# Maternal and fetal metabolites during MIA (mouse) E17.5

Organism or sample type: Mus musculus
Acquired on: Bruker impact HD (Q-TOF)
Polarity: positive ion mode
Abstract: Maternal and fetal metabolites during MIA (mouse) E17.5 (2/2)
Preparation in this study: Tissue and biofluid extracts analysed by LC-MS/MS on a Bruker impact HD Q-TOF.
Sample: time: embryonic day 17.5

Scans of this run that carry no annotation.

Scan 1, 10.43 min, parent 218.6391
Ion m/z: 83.0851 97.0989 98.9724 109.0976 121.0996 130.9997 132.0036 149.0114 149.1346 163.1486 167.0267 167.9864 198.1268 207.1292 207.2345 208.1359 217.0795 217.1075
height: 8.4 7.7 6.6 9.4 9.4 69.7 28.9 37.6 9.8 11.2 17.8 8.0 29.3 100.0 5.6 8.4 6.3 72.5

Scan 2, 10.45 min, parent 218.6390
Ion m/z: 79.0541 81.0696 83.0851 86.9723 87.0402 95.0703 100.9852 109.1020 130.9709 131.0015 132.0048 135.1123 143.1054 149.0100 153.9387 162.0425 198.0931 198.1254 207.1295 208.1375 216.1376 217.1041
height: 3.6 5.8 2.7 2.6 2.4 2.5 2.7 3.3 2.3 16.7 2.7 5.7 2.8 14.8 2.9 3.2 2.9 8.9 100.0 5.5 14.1 16.0

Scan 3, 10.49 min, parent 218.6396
Ion m/z: 81.0674 83.0835 96.0927 112.0309 130.9999 135.1179 135.9259 147.1117 149.0107 149.1164 150.0099 167.0229 175.1194 178.9481 198.1243 203.0075 207.0994 207.1315 208.1290 217.0576 217.1029 217.1361
height: 5.9 5.7 7.5 5.9 99.3 7.7 6.8 6.3 35.5 4.3 5.2 12.7 6.3 6.3 36.4 7.7 5.7 100.0 6.6 7.0 47.5 5.0

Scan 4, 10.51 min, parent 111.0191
Ion m/z: 78.9994 83.9970 87.0040 88.0026 89.0028 90.9880 94.0011 96.0162 97.0090 98.0053 99.0132 100.0089 109.0174
height: 32.6 31.1 8.5 100.0 11.5 9.6 11.9 11.5 56.3 17.0 11.9 28.9 18.9

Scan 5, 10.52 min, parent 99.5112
Ion m/z: 87.0027 88.0033 97.0093 98.0064
height: 10.8 65.0 100.0 25.9

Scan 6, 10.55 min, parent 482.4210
Ion m/z: 85.0260 97.0677 145.0839 151.1501 162.1142 171.0704 184.0830 185.0688 197.9467 203.0375 241.9380 244.8634 253.2473 282.2808 331.7920 378.1658 393.1019 424.3437 461.7100 473.3140 480.5495 482.4191
height: 21.0 2.8 3.1 3.7 3.5 2.7 2.7 3.1 2.6 2.6 3.8 2.6 3.1 2.9 3.1 3.1 3.2 2.7 3.1 4.2 4.2 100.0

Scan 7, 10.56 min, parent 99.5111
Ion m/z: 87.0037 88.9985 93.0003 96.0165 97.0117 98.0058
height: 64.8 100.0 40.7 88.9 51.9 55.6

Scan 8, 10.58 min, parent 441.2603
Ion m/z: 86.0967 87.0402 137.1307 158.9356 183.8878 213.0011 215.1374 234.0673 252.2669 300.2794 300.3303 329.9232 339.1708 339.2777 357.2343 401.2509 416.2556 424.2506 431.3031 432.2046 439.4140 441.2598
height: 11.3 4.1 3.9 5.6 4.4 4.9 3.9 4.6 4.6 5.2 5.4 5.1 3.9 5.6 10.6 4.1 3.8 5.2 5.4 5.4 5.2 100.0

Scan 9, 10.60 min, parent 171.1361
Ion m/z: 126.9607 127.1080 131.9536 141.9450 143.9800 171.1362
height: 4.6 7.0 4.3 7.2 6.8 100.0

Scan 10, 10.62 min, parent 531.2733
Ion m/z: 86.0946 111.0391 119.0833 120.0881 133.0620 169.1016 207.0081 229.1141 263.1230 277.9269 312.0538 335.0152 339.2329 383.3080 385.1326 398.2025 410.2859 411.1736 473.9997 526.2749 528.3825 531.2772
height: 3.7 7.6 100.0 3.2 7.0 3.9 4.0 3.5 11.5 3.4 5.3 3.4 5.6 3.4 4.4 4.7 4.3 6.2 4.1 3.3 3.8 58.3

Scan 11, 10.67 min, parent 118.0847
Ion m/z: 115.5228 118.0847
height: 10.6 100.0

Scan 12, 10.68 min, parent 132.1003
Ion m/z: 79.9966 86.0941 97.0159 100.0073 106.0120 108.1142 111.0197 112.0177 114.1253 121.9693 124.9642 132.1010
height: 7.5 45.8 10.7 10.7 7.5 6.8 24.7 14.6 5.8 12.7 8.4 100.0

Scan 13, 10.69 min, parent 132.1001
Ion m/z: 86.0956 88.0017 97.0085 104.9385 107.0263 109.0171 111.0208 112.0192 113.0215 114.9520 115.9625 116.9664 121.9631 132.0998
height: 35.8 5.8 10.7 9.9 11.5 19.3 11.5 22.6 19.8 7.4 21.0 9.1 6.2 100.0

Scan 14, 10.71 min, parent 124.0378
Ion m/z: 78.0325 115.9614 124.0380
height: 3.7 6.7 100.0

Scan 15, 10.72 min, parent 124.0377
Ion m/z: 78.0318 79.0174 97.0747 107.0561 115.9634 124.0376
height: 5.1 4.0 3.9 2.4 6.9 100.0

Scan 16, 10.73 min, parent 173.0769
Ion m/z: 110.0345 113.9392 130.0627 132.0035 132.9462 151.9403 154.9339 154.9787 173.0778
height: 14.5 12.8 9.8 11.5 10.2 4.7 7.7 14.5 100.0

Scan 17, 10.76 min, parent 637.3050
Ion m/z: 147.1148 148.1168 163.0144 189.1643 239.0485 337.0215 338.0225 393.0854 394.0870 469.1142 525.1790 526.1904 581.2433 582.2425 583.2445 637.3060
height: 2.8 1.0 1.5 1.1 2.4 16.5 3.3 14.0 1.6 1.6 9.4 3.1 37.5 9.4 1.8 100.0

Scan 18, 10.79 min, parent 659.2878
Ion m/z: 109.1029 147.1139 177.1107 213.9505 225.1244 232.1290 258.0678 349.0227 363.1517 456.2411 496.7275 521.4136 543.7146 565.9955 575.7816 593.1211 618.4197 639.3151 645.1534 645.6953 656.6201 659.2867
height: 1.9 2.0 2.1 2.1 2.1 2.9 1.9 2.2 2.0 2.0 2.4 4.7 2.0 2.1 2.6 2.1 2.1 3.5 2.8 2.4 2.1 100.0

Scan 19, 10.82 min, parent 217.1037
Ion m/z: 79.0477 81.0693 97.0645 133.9286 135.9271 142.1170 151.9398 183.0931 210.8821 217.1034
height: 5.2 3.4 7.9 13.9 6.3 4.5 12.6 3.9 7.3 100.0

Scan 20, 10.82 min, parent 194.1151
Ion m/z: 108.0530 125.9618 133.9289 135.0434 141.0077 147.0936 154.9609 194.1160
height: 6.8 8.8 4.4 56.4 7.8 8.8 7.1 100.0

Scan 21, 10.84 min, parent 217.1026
Ion m/z: 112.9678 117.1065 133.9294 135.9230 145.1000 151.9404 160.1116 174.9536 176.9361 183.0990 185.0450 198.0437 198.1472 217.1042
height: 7.5 8.9 15.4 8.9 8.6 7.2 6.2 4.5 7.5 7.2 5.5 11.6 8.2 100.0

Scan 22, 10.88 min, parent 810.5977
Ion m/z: 86.0943 124.9974 146.9801 184.0717 185.0736 603.5371 605.5510 606.5510 625.5195 627.5316 628.5331 629.5409 748.5015 749.5087 750.5115 751.5278 752.5230 806.5669 807.5710 808.4999 808.5839 810.6010
height: 3.9 1.5 24.0 42.9 2.6 1.7 4.1 1.6 4.2 16.5 5.7 3.0 1.8 2.9 1.9 9.0 3.6 4.9 7.1 2.2 32.2 100.0

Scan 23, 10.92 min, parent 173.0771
Ion m/z: 106.0622 130.0582 130.9322 132.9253 148.9397 149.0126 155.9681 167.9494 173.0783
height: 4.3 5.3 3.8 5.5 5.0 3.0 5.3 5.0 100.0

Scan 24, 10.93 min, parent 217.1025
Ion m/z: 133.9303 135.9227 151.9379 153.9284 158.0672 174.9520 176.9486 192.8645 194.9887 217.1043
height: 19.8 5.9 12.5 7.5 9.5 10.6 4.2 5.0 5.6 100.0

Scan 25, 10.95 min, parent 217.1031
Ion m/z: 80.9441 102.9504 133.9287 134.0692 144.0848 152.9426 174.9522 175.9840 176.9509 194.9566 210.9276 213.1416 217.1033
height: 8.9 12.1 21.9 6.3 7.9 6.3 5.4 9.5 9.5 6.0 7.6 11.1 100.0

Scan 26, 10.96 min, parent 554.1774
Ion m/z: 190.9996 207.0318 208.0302 209.0269 223.0636 224.0600 225.0405 226.0417 227.0385 266.9941 281.0515 285.0089 297.0844 299.0612 300.0626 355.0684 356.0701 371.0475 371.0979 372.1005 373.0921 551.6371
height: 7.8 12.0 4.8 5.3 54.8 7.0 31.1 8.1 5.0 13.6 21.7 21.1 7.4 23.2 5.8 42.8 7.5 4.5 100.0 21.8 12.9 5.1

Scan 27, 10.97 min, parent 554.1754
Ion m/z: 207.0311 208.0320 223.0611 224.0630 225.0434 226.0368 227.0383 266.9943 267.9990 281.0480 285.0087 297.0797 298.0816 299.0597 300.0611 355.0688 356.0649 357.0681 371.0994 372.1000 373.0976 445.1147
height: 13.9 4.0 50.5 9.0 18.7 3.5 3.7 8.0 4.6 12.0 11.1 12.9 6.7 20.3 4.9 34.6 9.1 4.9 100.0 35.2 13.7 4.5

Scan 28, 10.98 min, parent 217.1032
Ion m/z: 85.0982 95.0831 99.0402 135.9214 173.9842 174.8796 174.9576 217.1037
height: 7.3 11.9 7.7 12.7 9.2 6.5 6.5 100.0

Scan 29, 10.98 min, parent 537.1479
Ion m/z: 184.0729 207.0307 223.0626 225.0421 226.0441 266.9990 281.0508 285.0097 286.0096 297.0784 299.0592 300.0592 355.0671 356.0690 371.1004 372.1032 373.0924 392.2964 417.7419 463.4441 529.3644 535.2634
height: 14.2 41.6 100.0 29.8 13.1 56.6 16.9 56.1 21.4 16.1 39.7 14.2 84.5 37.3 98.4 18.8 19.0 10.5 14.7 10.5 33.0 11.8

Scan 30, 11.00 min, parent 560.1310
Ion m/z: 160.0878 197.0783 209.0228 223.0636 225.0478 228.0432 287.0061 299.0668 353.2313 355.0014 357.0640 358.0677 371.1036 372.1103 373.0900 374.0959 419.3011 516.0535 521.8922 541.1702 558.4330 560.1290
height: 8.7 7.1 8.7 16.5 15.8 7.1 9.9 12.3 11.6 7.8 7.3 13.9 8.0 15.1 7.3 24.3 6.1 6.1 7.8 7.5 7.1 100.0

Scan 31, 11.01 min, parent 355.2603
Ion m/z: 76.0175 87.0240 140.9655 177.0796 212.0976 249.1111 283.1039 290.7816 297.0696 301.1366 308.1963 331.2964 353.1514 353.2233 353.2904 355.2576
height: 2.9 2.3 2.7 2.1 2.0 1.9 2.6 1.7 2.8 2.9 1.4 3.1 3.7 2.3 10.8 100.0

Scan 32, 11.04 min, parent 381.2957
Ion m/z: 140.9856 145.0159 155.0089 156.9948 185.0050 189.0040 199.0005 199.0276 203.0186 213.0418 217.0380 237.1123 253.0710 255.0895 335.1502 339.1795 340.1944 341.1777 357.1899 359.1908 379.2893 381.2946
height: 8.9 7.8 13.5 7.6 13.0 36.2 23.0 9.7 15.7 11.5 12.6 7.8 13.7 8.2 7.6 100.0 12.1 9.7 37.7 19.0 11.0 25.2

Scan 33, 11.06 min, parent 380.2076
Ion m/z: 130.9939 140.9754 156.9866 157.0168 167.0335 170.0431 170.8998 174.9883 183.0266 184.9815 189.0017 198.9967 203.0210 209.0838 237.1166 337.1606 339.1801 339.2177 341.1782 357.1926 358.1978 359.1926
height: 16.9 15.0 16.5 14.2 14.2 15.0 14.6 29.9 15.4 15.4 39.4 58.3 27.2 16.1 18.1 22.8 69.7 22.4 33.5 100.0 49.2 23.2

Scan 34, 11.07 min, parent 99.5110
Ion m/z: 78.9974 88.0025 89.0011 91.0040 92.9448 92.9973 97.0091 98.0059
height: 32.6 100.0 15.5 13.4 9.6 9.1 17.7 16.0

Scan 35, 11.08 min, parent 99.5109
Ion m/z: 78.9985 87.9520 88.0020 88.0500 89.0009 92.9452 97.0047
height: 32.0 30.1 90.3 24.3 35.9 21.4 100.0

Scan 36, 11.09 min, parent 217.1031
Ion m/z: 132.0781 133.9256 135.9210 136.1090 137.9197 153.9406 174.9562 175.9536 176.9584 192.9687 193.7911 199.1586 217.1040
height: 9.8 12.0 7.7 11.0 5.8 9.2 6.1 6.8 11.4 5.5 4.3 7.1 100.0

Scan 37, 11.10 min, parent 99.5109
Ion m/z: 78.9966 83.9972 88.0011 92.9422 97.0101
height: 31.9 11.7 100.0 31.9 60.6

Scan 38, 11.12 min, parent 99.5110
Ion m/z: 78.9994 88.0035 89.0015 92.9480 97.0076
height: 19.9 40.4 38.6 21.6 100.0

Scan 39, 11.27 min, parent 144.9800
Ion m/z: 117.9779 121.9654 123.9560 131.9604 144.9791
height: 11.4 100.0 7.0 33.3 74.3

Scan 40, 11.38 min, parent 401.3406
Ion m/z: 109.0638 125.0605 149.0948 171.1142 173.1147 177.1255 181.1228 230.1617 261.1134 263.7538 270.0137 273.2601 336.9679 339.2341 365.3229 380.2532 383.3353 384.3097 384.3579 399.2783 399.4474 401.3420
height: 13.1 10.4 10.8 9.6 12.0 40.6 10.0 9.2 10.8 14.3 9.2 12.0 12.0 11.2 13.1 10.8 38.3 13.1 14.3 17.9 13.1 100.0

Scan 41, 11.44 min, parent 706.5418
Ion m/z: 104.1129 133.1014 184.0709 244.2317 264.2670 265.2503 282.2775 299.0562 300.2864 301.2864 318.2957 508.4702 509.4750 526.4836 527.4818 544.4422 544.4951 544.6144 545.4931 546.4969 703.5773 704.5726
height: 4.2 4.1 68.7 3.4 10.8 5.2 32.0 3.9 17.7 4.8 7.5 8.0 5.5 39.8 9.6 4.7 100.0 5.0 56.3 7.2 5.2 10.3

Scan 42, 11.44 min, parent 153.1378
Ion m/z: 110.0663 135.0707 135.0954 153.1358
height: 4.2 12.3 8.4 100.0

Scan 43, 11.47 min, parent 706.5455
Ion m/z: 121.0984 125.0000 149.1287 184.0724 264.2715 282.2757 300.2897 301.2940 445.0929 526.4881 527.4863 528.4989 544.4228 544.4900 545.4967 546.5089 547.4731 611.5126 703.5479 703.5927 704.5714 706.5530
height: 5.5 5.3 10.5 100.0 9.4 10.4 7.7 6.0 6.2 27.8 15.4 7.9 6.2 56.3 24.1 7.7 6.7 5.7 10.5 7.4 19.4 13.5

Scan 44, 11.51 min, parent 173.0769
Ion m/z: 128.1398 130.0605 131.0647 131.9763 132.0603 139.9060 163.9734 173.0766
height: 9.5 17.7 7.1 9.9 6.4 4.6 11.3 100.0

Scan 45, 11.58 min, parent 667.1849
Ion m/z: 155.1041 273.2682 427.1379 440.2100 442.1440 520.4806 572.1595 588.1374 591.1619 625.1788 629.1578 631.1627 632.1755 633.1616 637.1937 649.1860 650.1793 663.9615 664.4396 664.9455 665.5173 667.1794
height: 10.8 11.5 11.2 10.5 13.6 11.2 12.9 10.8 11.2 11.5 29.6 100.0 34.2 15.7 10.8 23.7 35.5 11.5 66.2 63.4 12.2 30.3

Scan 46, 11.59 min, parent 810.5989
Ion m/z: 86.0938 124.9977 146.9805 184.0722 185.0733 549.4792 605.5454 606.5540 627.5317 628.5338 751.5232 752.5317 806.5800 808.5769 810.5994
height: 3.7 3.1 19.8 100.0 3.9 2.2 4.7 2.1 9.5 6.4 12.3 4.8 2.2 3.1 72.0

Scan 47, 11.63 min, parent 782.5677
Ion m/z: 86.0947 124.9986 146.9801 163.0134 164.9914 184.0720 185.0714 389.3039 441.2394 577.5189 578.5214 579.5365 599.5023 600.5064 601.5137 723.4956 724.4966 725.5063 779.5778 780.5475 782.5677
height: 2.3 2.3 17.7 1.0 0.9 40.7 1.3 0.8 1.2 7.7 2.4 1.2 12.2 4.1 2.0 13.4 6.1 1.5 1.1 1.3 100.0

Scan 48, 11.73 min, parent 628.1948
Ion m/z: 207.0307 223.0627 225.0418 266.9987 281.0520 285.0109 297.0755 299.0566 300.0593 331.1025 341.0193 355.0692 356.0708 357.0657 359.0296 371.0986 372.0995 373.0693 373.0993 445.1186 446.1151 447.1148
height: 14.1 46.7 20.8 17.4 15.3 14.3 10.6 27.1 21.7 10.8 11.2 68.4 25.0 12.1 16.7 100.0 34.1 7.5 7.7 30.8 15.7 9.8

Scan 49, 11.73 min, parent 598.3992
Ion m/z: 117.0927 144.0730 188.1075 196.0711 243.2353 283.1742 295.3137 341.1221 377.2153 421.2415 435.2137 475.2748 478.3311 490.8749 583.7735 587.4002 587.9063 595.3442 595.9151 596.2931 596.4191 598.3979
height: 4.0 3.5 3.0 3.4 3.0 3.0 2.6 2.6 2.6 3.9 3.3 2.6 4.2 2.6 3.4 7.9 7.8 5.2 11.1 3.2 20.5 100.0

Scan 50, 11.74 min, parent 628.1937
Ion m/z: 207.0306 223.0614 224.0612 225.0428 266.9991 268.9987 281.0500 285.0093 297.0810 299.0587 341.0197 355.0687 356.0700 357.0621 359.0302 360.0260 371.0990 372.0998 373.0949 445.1168 446.1208 447.1152
height: 15.7 54.6 7.2 29.8 23.4 7.4 20.5 19.5 15.7 38.2 6.8 64.3 28.9 16.1 10.5 8.5 100.0 42.6 23.3 26.5 8.2 7.2

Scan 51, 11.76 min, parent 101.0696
Ion m/z: 88.0217 98.0043 101.0690
height: 8.8 8.5 100.0

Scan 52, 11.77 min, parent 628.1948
Ion m/z: 207.0276 223.0608 225.0430 266.9995 281.0495 282.0524 285.0089 297.0844 299.0591 300.0612 301.0594 315.0993 355.0690 356.0659 357.0654 359.0283 371.1001 372.0954 373.0963 445.1116 625.3936 628.1970
height: 6.9 60.7 18.0 19.7 21.1 11.0 22.3 22.9 42.5 8.4 14.8 8.3 61.2 16.2 25.6 13.2 100.0 16.9 32.9 29.0 7.7 9.7

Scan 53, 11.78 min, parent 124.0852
Ion m/z: 83.0586 103.9591 124.0857
height: 5.5 3.8 100.0

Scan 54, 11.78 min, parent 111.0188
Ion m/z: 78.9978 83.9960 88.0036 88.9997 97.0087 98.0072 98.1178 100.0081 106.0146 109.0173
height: 14.6 6.5 100.0 15.8 87.5 14.4 2.9 14.1 17.7 25.4

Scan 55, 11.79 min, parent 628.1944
Ion m/z: 87.0420 119.0845 148.0672 223.0628 225.0469 254.9564 281.0495 285.0114 299.0637 342.1895 355.0695 370.7721 371.1013 372.0945 373.0854 445.1324 446.1127 447.1115 603.5750 625.3030 625.5009 626.5416
height: 18.4 13.3 12.5 24.7 35.3 12.9 20.4 40.4 48.6 13.7 89.0 13.3 100.0 45.9 18.4 27.8 26.3 15.3 16.9 25.1 14.5 13.3

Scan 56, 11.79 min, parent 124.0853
Ion m/z: 83.0603 98.0790 107.0560 115.9684 124.0853
height: 3.0 3.4 2.0 4.4 100.0

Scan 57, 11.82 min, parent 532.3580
Ion m/z: 138.0809 144.0754 221.1404 253.1400 253.2832 254.1412 281.2890 298.3280 305.1706 386.7399 395.2342 395.7266 399.2780 499.3105 502.2474 521.3799 522.3693 525.2769 529.8741 529.9034 530.3756 532.3598
height: 6.7 5.2 6.2 4.4 3.9 3.4 3.4 3.7 4.7 4.0 5.8 6.2 3.4 3.4 3.6 10.7 7.3 3.3 3.7 7.0 8.0 100.0

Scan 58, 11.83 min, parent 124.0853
Ion m/z: 80.0474 83.0595 98.9582 109.9765 115.9624 124.0852
height: 2.4 2.0 2.7 1.7 1.8 100.0

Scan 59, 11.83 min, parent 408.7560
Ion m/z: 85.0979 159.0116 163.0157 164.0239 174.9866 179.0150 181.0275 189.0000 199.0545 207.0396 226.0503 261.0659 313.1577 338.2055 340.1682 354.1821 360.1923 377.7257 397.7424 397.7693 403.0041 406.2630
height: 56.9 51.0 100.0 64.7 62.7 58.8 58.8 54.9 52.9 66.7 62.7 54.9 60.8 68.6 80.4 58.8 56.9 56.9 52.9 49.0 49.0 51.0

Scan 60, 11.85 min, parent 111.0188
Ion m/z: 78.9981 83.9942 88.0026 93.0008 97.0074 98.0042 100.0110 109.0198
height: 100.0 14.1 92.3 11.4 99.1 13.6 66.8 16.8
